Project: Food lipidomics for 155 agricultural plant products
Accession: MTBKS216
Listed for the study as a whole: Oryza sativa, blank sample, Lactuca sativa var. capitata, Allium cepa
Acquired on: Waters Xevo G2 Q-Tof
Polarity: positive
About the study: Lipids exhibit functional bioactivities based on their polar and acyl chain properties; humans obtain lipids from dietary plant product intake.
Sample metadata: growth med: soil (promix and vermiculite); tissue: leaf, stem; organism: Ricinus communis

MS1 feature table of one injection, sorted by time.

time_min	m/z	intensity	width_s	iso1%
11.77	137.107	3.3e2	6	-
11.78	199.164	4.6e2	3	-
11.78	688.499	3.3e2	4	-
11.78	1139.041	3.3e2	10	87
11.79	1112.845	9.5e2	7	-
11.79	690.518	5.0e2	3	-
11.79	195.123	3.6e2	4	-
11.80	1112.802	6.5e2	6	-
11.80	1092.995	6.3e2	3	-
11.81	1028.910	5.6e2	4	-
11.81	199.173	2.9e2	5	-
11.84	1048.969	1.1e3	8	87
11.84	1093.992	5.0e2	2	34
11.84	427.377	5.0e2	7	27
11.84	1079.010	2.8e2	3	-
11.84	1113.832	9.3e2	2	-
11.85	151.124	4.3e2	8	-
11.85	392.284	4.2e2	5	-
11.85	429.367	3.7e2	2	-
11.85	279.162	4.0e2	3	-
11.85	338.343	3.8e2	2	-
11.85	1094.017	3.4e2	2	-
11.85	1066.997	3.4e2	2	-
11.86	129.103	5.8e2	5	-
11.86	125.109	5.7e2	2	-
11.86	167.040	4.7e2	2	-
11.86	1010.965	3.8e2	6	-
11.86	450.348	3.1e2	2	-
11.87	169.133	9.0e2	3	-
11.87	111.092	6.4e2	6	-
11.87	690.490	4.0e2	3	-
11.87	536.449	3.6e2	2	-
11.88	170.129	1.5e3	5	-
11.88	190.955	7.2e2	3	-
11.88	1078.996	4.1e2	2	-
11.88	1111.805	3.5e2	2	-
11.89	968.947	1.0e3	2	-
11.89	419.303	5.3e2	2	-
11.89	983.933	4.8e2	3	41
11.89	248.162	2.9e2	2	-
11.89	151.121	7.5e2	2	-
11.89	155.119	4.3e2	3	-
11.89	893.538	3.1e2	3	-
11.90	427.382	6.6e2	2	-
11.90	758.560	3.0e2	4	-
11.90	199.168	2.9e2	2	-
11.90	969.943	7.8e2	6	-
11.90	970.918	4.0e2	2	-
11.91	429.370	3.5e2	5	-
11.91	1388.273	2.9e2	2	-
11.92	1024.967	5.2e2	2	-
11.92	716.514	3.4e2	2	-
11.92	183.149	5.2e2	4	-
11.92	450.350	3.4e2	2	-
11.93	871.559	8.3e2	2	-
11.93	327.078	4.5e2	2	-
11.93	1048.969	3.9e2	1	-
11.94	207.158	5.3e2	4	-
11.94	690.520	4.4e2	2	-
11.94	536.433	3.0e2	2	-
11.94	392.288	6.2e2	3	-
11.94	969.922	4.6e2	1	-
11.94	1065.003	4.6e2	2	-
11.95	714.503	3.7e2	3	-
11.95	1063.961	3.6e2	3	-
11.95	392.278	5.0e2	3	-
11.95	719.459	4.0e2	2	-
11.95	338.346	6.6e2	1	-
11.95	198.157	6.0e2	2	-
11.96	169.135	1.0e3	14	-
11.96	982.929	4.0e2	7	66
11.96	968.916	3.9e2	2	-
11.96	893.532	3.3e2	5	-
11.97	190.958	1.1e3	18	-
11.97	427.385	9.6e2	2	-
11.97	543.497	3.3e2	2	-
11.97	129.104	6.7e2	4	-
11.97	183.149	4.8e2	2	-
11.97	712.490	3.3e2	1	-
11.97	199.170	3.3e2	2	-
11.98	871.573	9.0e2	11	64
11.98	155.111	3.6e2	3	-
11.98	171.149	6.8e2	7	-
11.98	871.552	3.9e2	3	-
11.99	968.946	5.4e2	2	-
11.99	167.035	5.4e2	3	-
11.99	114.092	4.7e2	7	-
12.00	1063.997	6.7e2	2	-
12.00	758.555	5.5e2	1	-
12.00	876.798	3.5e2	1	-
12.00	1023.963	3.5e2	2	-
12.00	279.158	6.0e2	3	-
12.01	279.163	2.9e2	3	-
12.02	409.379	5.0e2	2	-
12.02	1065.003	3.8e2	4	-
12.02	150.025	2.9e2	1	-
12.02	1063.980	9.9e2	4	60
12.02	156.141	6.1e2	2	-
12.02	450.357	2.8e2	3	-
12.03	237.182	2.9e2	3	-
